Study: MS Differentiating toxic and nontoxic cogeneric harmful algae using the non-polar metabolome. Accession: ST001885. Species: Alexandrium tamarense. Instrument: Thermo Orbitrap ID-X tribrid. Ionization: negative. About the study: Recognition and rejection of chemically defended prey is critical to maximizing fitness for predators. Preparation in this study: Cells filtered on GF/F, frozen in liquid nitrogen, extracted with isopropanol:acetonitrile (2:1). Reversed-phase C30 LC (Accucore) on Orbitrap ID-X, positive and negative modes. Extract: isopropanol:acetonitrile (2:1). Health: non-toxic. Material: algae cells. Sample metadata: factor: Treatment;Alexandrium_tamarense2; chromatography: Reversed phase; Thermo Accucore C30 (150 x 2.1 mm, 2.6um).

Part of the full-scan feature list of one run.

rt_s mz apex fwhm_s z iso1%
50 463.175 2.7e5 7 - -
50 477.190 2.2e5 8 - -
50 571.200 2.1e5 7 - -
50 395.166 2.1e5 8 - -
50 493.185 1.8e5 8 - -
50 377.173 1.8e5 8 - -
50 421.200 1.7e5 8 - -
50 417.177 1.7e5 8 - -
50 585.216 1.6e5 8 - -
50 481.222 1.6e5 5 - -
50 419.192 1.6e5 7 - -
50 539.176 1.4e5 7 - -
50 329.124 1.4e5 8 - -
50 489.190 1.4e5 6 - -
50 265.109 1.3e5 9 - -
50 441.174 1.3e5 6 - -
50 473.203 1.3e5 7 - -
50 587.232 1.2e5 3 - -
50 369.080 1.2e5 4 - -
51 467.154 4.1e5 6 - -
51 469.170 3.2e5 7 - -
51 473.165 2.3e5 6 - -
51 315.145 2.1e5 8 - -
51 679.375 1.8e5 8 - -
51 313.129 1.7e5 8 - -
51 525.160 1.5e5 7 - -
51 431.154 1.5e5 6 - -
51 613.247 1.4e5 7 - -
51 681.372 1.4e5 4 - -
51 597.216 1.2e5 4 - -
51 481.185 1.2e5 5 - -
52 483.149 7.4e5 6 1 23
52 465.190 4.2e5 8 1 26
52 371.171 3.2e5 8 - -
52 401.182 3.1e5 8 - -
52 431.193 3.0e5 8 - -
52 387.166 2.9e5 7 - -
52 309.135 2.7e5 10 - -
52 441.213 2.7e5 9 - -
52 259.119 2.6e5 9 - -
52 525.197 2.6e5 6 - -
52 373.150 2.5e5 9 - -
52 555.205 2.4e5 6 - -
52 511.181 2.3e5 7 - -
52 481.170 2.3e5 5 - -
52 541.228 2.3e5 7 - -
52 257.140 2.3e5 6 - -
52 583.237 2.3e5 6 - -
52 417.213 2.2e5 9 - -
52 493.222 2.0e5 11 - -
52 497.201 1.9e5 4 - -
52 419.184 1.9e5 9 - -
52 301.129 1.9e5 7 - -
52 239.761 1.9e5 6 - -
52 273.135 1.8e5 9 - -
52 583.201 1.7e5 6 - -
52 287.114 1.7e5 7 - -
52 323.150 1.7e5 17 - -
52 465.227 1.7e5 9 - -
52 467.206 1.7e5 6 - -
52 539.212 1.7e5 4 - -
52 241.758 1.6e5 5 - -
52 243.756 1.6e5 5 - -
52 571.237 1.5e5 6 - -
52 415.153 1.4e5 6 - -
52 601.248 1.4e5 4 - -
52 311.114 1.4e5 7 - -
52 455.192 1.4e5 8 - -
52 519.238 1.4e5 3 - -
52 187.098 1.4e5 9 - -
52 528.216 1.4e5 2 - -
52 433.208 1.4e5 9 - -
52 431.148 1.4e5 8 - -
52 557.259 1.4e5 9 - -
52 741.349 1.3e5 10 - -
52 500.184 1.2e5 5 - -
52 521.253 1.2e5 6 - -
52 395.171 1.2e5 9 - -
52 187.083 1.2e5 8 - -
52 193.816 7.8e5 5 - -
52 689.404 4.5e5 8 1 46
52 509.165 3.9e5 6 - -
52 385.166 3.7e5 8 - -
52 329.160 3.3e5 8 - -
52 327.145 3.2e5 7 - -
52 483.186 3.2e5 6 - -
52 373.187 3.1e5 8 - -
52 357.155 3.0e5 7 - -
52 385.187 3.0e5 9 - -
52 654.430 2.8e5 8 - -
52 405.169 2.8e5 10 - -
52 397.187 2.8e5 10 - -
52 415.234 2.8e5 12 - -
52 271.119 2.7e5 8 - -
52 283.155 2.7e5 8 - -
52 501.196 2.4e5 4 - -
52 437.195 2.1e5 7 - -
52 411.203 2.1e5 11 - -
52 501.235 2.1e5 6 - -
52 599.232 2.1e5 7 - -
52 359.150 2.1e5 8 - -
52 491.206 2.1e5 10 - -
52 369.155 2.1e5 9 - -
52 403.153 2.0e5 8 - -
52 331.140 2.0e5 8 - -
52 461.195 2.0e5 13 - -
52 585.253 1.9e5 6 - -
52 271.167 1.9e5 7 - -
52 569.221 1.8e5 6 - -
52 383.171 1.8e5 8 - -
52 511.218 1.8e5 4 - -
52 427.198 1.8e5 9 - -
52 435.216 1.7e5 10 - -
52 355.140 1.7e5 7 - -
52 241.108 1.7e5 8 - -
52 361.150 1.6e5 8 - -
52 447.224 1.6e5 9 - -
52 461.240 1.6e5 12 - -
52 513.234 1.5e5 7 - -
52 443.193 1.5e5 11 - -
52 587.270 1.5e5 12 - -
52 499.217 1.5e5 4 - -
52 417.169 1.5e5 5 - -
52 223.098 1.5e5 7 - -
52 489.235 1.4e5 9 - -
52 431.171 1.4e5 10 - -
52 447.216 1.3e5 7 - -
52 559.200 1.3e5 5 - -
52 509.240 1.3e5 7 - -
52 537.212 1.3e5 9 - -
52 365.160 1.2e5 9 - -
52 203.799 1.2e5 4 - -
52 415.161 1.2e5 7 - -
53 325.129 5.1e5 8 - -
53 707.343 4.0e5 13 - -
53 403.197 3.5e5 8 - -
53 288.937 3.4e5 8 - -
53 317.124 3.3e5 7 - -
53 415.197 3.2e5 8 - -
53 359.171 3.2e5 8 - -
53 299.150 2.7e5 8 - -
53 457.245 2.4e5 14 - -
53 463.211 2.3e5 11 - -
53 487.256 2.2e5 13 - -
53 163.840 2.2e5 8 - -
53 269.140 2.1e5 8 - -
53 353.160 2.1e5 7 - -
53 471.224 2.1e5 12 - -
53 515.212 2.0e5 5 - -
53 643.398 2.0e5 8 - -
53 503.251 1.8e5 11 - -
53 507.238 1.8e5 8 - -
53 529.228 1.8e5 7 - -
53 529.266 1.8e5 12 - -
53 499.256 1.8e5 13 - -
53 517.191 1.7e5 4 - -
53 711.469 1.7e5 7 - -
53 487.219 1.7e5 9 - -
53 545.261 1.6e5 7 - -
53 709.453 1.6e5 7 - -
53 523.233 1.6e5 11 - -
53 301.166 1.6e5 10 - -
53 531.246 1.5e5 8 - -
53 541.266 1.4e5 11 - -
53 531.282 1.4e5 14 - -
53 351.145 1.4e5 9 - -
53 359.134 1.3e5 6 - -
53 520.350 1.3e5 6 - -
53 337.166 1.3e5 12 - -
53 215.093 1.3e5 7 - -
53 289.130 1.3e5 7 - -
53 577.242 1.3e5 10 - -
53 585.291 1.2e5 14 - -
53 397.112 4.5e5 6 - -
53 357.192 3.9e5 9 - -
53 457.208 2.6e5 9 - -
53 243.124 2.2e5 7 - -
53 341.160 2.1e5 10 - -
53 485.240 2.0e5 13 - -
53 389.182 2.0e5 7 - -
53 431.229 2.0e5 10 - -
53 521.217 1.9e5 9 - -
53 195.103 1.9e5 8 - -
53 201.113 1.7e5 6 - -
53 339.181 1.7e5 11 - -
53 375.166 1.7e5 8 - -
53 285.135 1.6e5 8 - -
53 255.124 1.6e5 7 - -
53 431.184 1.4e5 9 - -
53 1009.705 1.3e5 3 - -
53 255.823 1.2e5 4 - -
53 451.192 1.2e5 8 - -
53 335.150 1.2e5 7 - -
54 653.427 6.1e5 8 - -
54 459.224 3.5e5 8 - -
54 661.338 3.5e5 16 1 52
54 313.166 3.2e5 8 - -
54 399.166 3.1e5 10 - -
54 387.202 3.1e5 10 - -
54 399.202 2.9e5 9 - -
54 283.119 2.7e5 8 - -
54 285.171 2.7e5 11 - -
54 475.219 2.6e5 7 - -
54 311.150 2.5e5 8 - -
54 327.181 2.3e5 10 - -
54 413.182 2.3e5 8 - -
54 227.129 2.2e5 8 - -
54 455.229 1.9e5 10 - -
54 173.435 1.9e5 9 - -
54 215.129 1.9e5 4 - -
54 505.222 1.9e5 9 - -
54 325.166 1.8e5 11 - -
54 433.200 1.8e5 8 - -
54 517.266 1.8e5 10 - -
54 559.275 1.7e5 9 - -
54 303.109 1.7e5 8 - -
54 467.229 1.6e5 8 - -
54 391.189 1.6e5 8 - -
54 271.156 1.6e5 9 - -
54 299.114 1.5e5 8 - -
54 199.098 1.5e5 4 - -
54 543.245 1.4e5 8 - -
54 321.092 1.4e5 8 - -
54 367.176 1.4e5 8 - -
54 253.145 1.4e5 9 - -
54 475.256 1.3e5 10 - -
54 437.218 1.3e5 10 - -
54 375.202 1.2e5 5 - -
54 443.229 4.0e5 8 - -
54 429.213 3.3e5 9 - -
54 401.218 3.0e5 11 - -
54 209.085 2.5e5 6 - -
54 242.176 2.4e5 6 - -
54 355.176 2.4e5 10 - -
54 493.245 2.3e5 13 - -
54 369.192 2.2e5 12 - -
54 315.181 2.2e5 8 - -
54 445.208 2.2e5 8 - -
54 543.282 2.2e5 12 - -
54 495.261 2.1e5 14 - -
54 297.171 2.0e5 11 - -
54 477.227 1.9e5 8 - -
54 513.272 1.7e5 11 - -
54 708.347 1.7e5 14 - -
54 527.251 1.6e5 11 - -
54 425.182 1.5e5 11 - -
54 535.233 1.5e5 11 - -
54 439.198 1.5e5 11 - -
54 483.224 1.3e5 3 - -
54 533.261 1.3e5 8 - -
54 393.192 1.3e5 7 - -
55 174.956 6.4e5 23 - -
55 319.095 3.9e5 8 - -
55 371.207 3.2e5 11 - -
55 343.176 2.9e5 9 - -
55 241.145 2.6e5 8 - -
55 383.207 2.5e5 13 - -
55 331.176 2.1e5 7 - -
55 515.251 2.1e5 11 - -
55 709.359 2.1e5 10 - -
55 1522.999 1.8e5 5 1 62
55 381.192 1.7e5 10 - -
55 450.154 1.3e5 5 - -
55 229.145 2.6e5 6 - -
55 395.208 1.5e5 12 - -
55 359.207 1.5e5 11 - -
55 489.271 1.4e5 9 - -
55 453.213 1.4e5 11 - -
55 475.211 1.3e5 7 - -
55 449.232 1.3e5 8 - -
55 387.184 1.3e5 4 - -
55 561.291 1.3e5 14 - -
55 402.917 1.2e5 8 - -
56 385.223 5.2e5 9 - -
56 473.240 2.6e5 9 - -
56 497.276 1.6e5 15 - -
56 589.286 1.6e5 12 - -
56 555.280 1.4e5 14 - -
56 221.118 1.2e5 8 - -
56 293.140 1.2e5 9 - -
57 299.186 6.7e5 7 - -
57 341.197 3.6e5 13 - -
57 413.218 2.8e5 12 - -
57 343.212 2.7e5 11 - -
57 471.261 2.7e5 16 - -
57 255.161 2.5e5 9 - -
57 695.465 2.4e5 12 - -
57 573.291 2.0e5 12 - -
57 571.275 1.7e5 13 - -
57 329.197 1.4e5 11 - -
57 723.338 1.4e5 13 - -
57 525.272 1.4e5 10 - -
57 545.298 1.2e5 15 - -
57 449.150 4.6e5 9 - -
57 387.184 2.9e5 3 - -
57 350.125 2.9e5 7 - -
57 397.223 2.6e5 12 - -
57 269.122 2.5e5 6 - -
57 688.325 2.2e5 4 - -
57 323.186 2.0e5 11 - -
57 469.245 1.9e5 14 - -
57 511.256 1.8e5 13 - -
57 353.197 1.6e5 15 - -
58 325.202 6.0e5 11 1 19
58 221.082 4.8e5 6 - -
58 445.245 3.2e5 15 1 23
58 429.250 2.9e5 13 - -
58 501.271 2.3e5 14 - -
58 439.234 2.1e5 14 - -
58 367.212 1.4e5 15 - -
58 423.185 1.3e5 5 - -
58 313.202 4.0e5 10 - -
58 357.228 3.6e5 13 1 23
58 355.212 3.5e5 13 - -
58 425.218 2.6e5 14 - -
58 409.223 1.7e5 17 - -
58 527.287 1.5e5 16 - -
58 305.176 1.4e5 8 - -
59 311.187 5.8e5 12 1 19
59 369.228 2.9e5 19 1 25
59 373.223 2.7e5 13 - -
59 441.250 2.4e5 16 1 32
59 309.171 2.4e5 13 - -
59 672.269 2.1e5 7 1 35
59 557.296 1.8e5 18 - -
59 401.254 1.7e5 16 - -
59 647.306 1.6e5 11 - -
59 249.153 1.6e5 4 - -
59 776.499 1.5e5 4 - -
59 235.134 1.5e5 9 - -
59 723.400 1.4e5 8 - -
59 843.413 1.3e5 6 - -
59 423.239 1.2e5 16 - -
59 515.287 1.7e5 9 - -
59 1093.762 1.6e5 5 1 72
59 263.129 1.5e5 11 - -
59 340.221 1.3e5 10 - -
59 387.239 1.3e5 10 - -
59 287.187 1.2e5 6 - -
60 271.192 6.3e5 8 1 17
60 359.126 2.7e5 8 1 26
60 684.327 2.4e5 7 1 35
60 443.265 2.3e5 16 1 33
60 453.250 1.9e5 11 - -
60 415.307 1.3e5 6 - -
60 589.334 6.1e5 7 1 33
60 243.161 2.7e5 8 - -
60 437.143 2.3e5 8 - -
60 281.176 2.3e5 9 - -
60 485.276 2.2e5 17 - -
60 381.228 1.8e5 11 - -
60 459.260 1.5e5 14 - -
60 1127.724 1.4e5 2 1 56
60 651.203 1.2e5 7 - -
60 462.964 1.2e5 6 - -
61 339.217 5.0e5 15 - -
61 269.176 4.6e5 11 - -
61 383.244 3.9e5 24 1 26
61 213.056 2.1e5 6 - -
61 173.436 1.6e5 17 - -
61 473.276 1.6e5 9 - -
61 529.303 1.6e5 18 - -
61 1101.708 1.2e5 10 1 90
61 773.385 1.2e5 5 - -
61 191.108 4.3e5 7 1 16
61 399.239 3.5e5 14 - -
61 457.281 2.5e5 15 - -
61 371.244 2.3e5 24 - -
61 425.255 2.2e5 16 - -
61 483.261 1.7e5 14 - -
61 391.179 1.3e5 11 - -
61 657.349 1.2e5 8 - -
62 1113.708 6.6e5 13 1 68
62 499.292 1.7e5 18 - -
62 295.192 1.7e5 10 - -
62 686.430 1.6e5 9 - -
62 1009.705 1.5e5 6 1 84
62 395.244 1.4e5 18 - -
62 437.201 1.3e5 5 - -
62 555.317 1.3e5 16 - -
62 1137.656 1.2e5 3 - -
63 301.202 2.4e5 9 - -
63 315.218 1.4e5 13 - -
63 354.236 1.2e5 13 - -
63 285.207 5.1e5 10 - -
63 642.290 3.1e5 11 1 53
63 455.265 2.2e5 19 - -
63 513.308 1.6e5 29 - -
63 487.292 1.5e5 14 - -
63 284.195 1.4e5 11 - -
63 543.319 1.3e5 19 - -
64 327.218 5.1e5 14 1 24
64 1067.702 3.0e5 12 1 58
64 411.239 2.8e5 19 - -
64 351.181 1.7e5 10 - -
64 420.251 1.6e5 8 - -
64 541.303 1.4e5 18 - -
64 807.436 1.3e5 11 - -
64 413.255 4.0e5 22 - -
64 257.176 2.4e5 15 - -
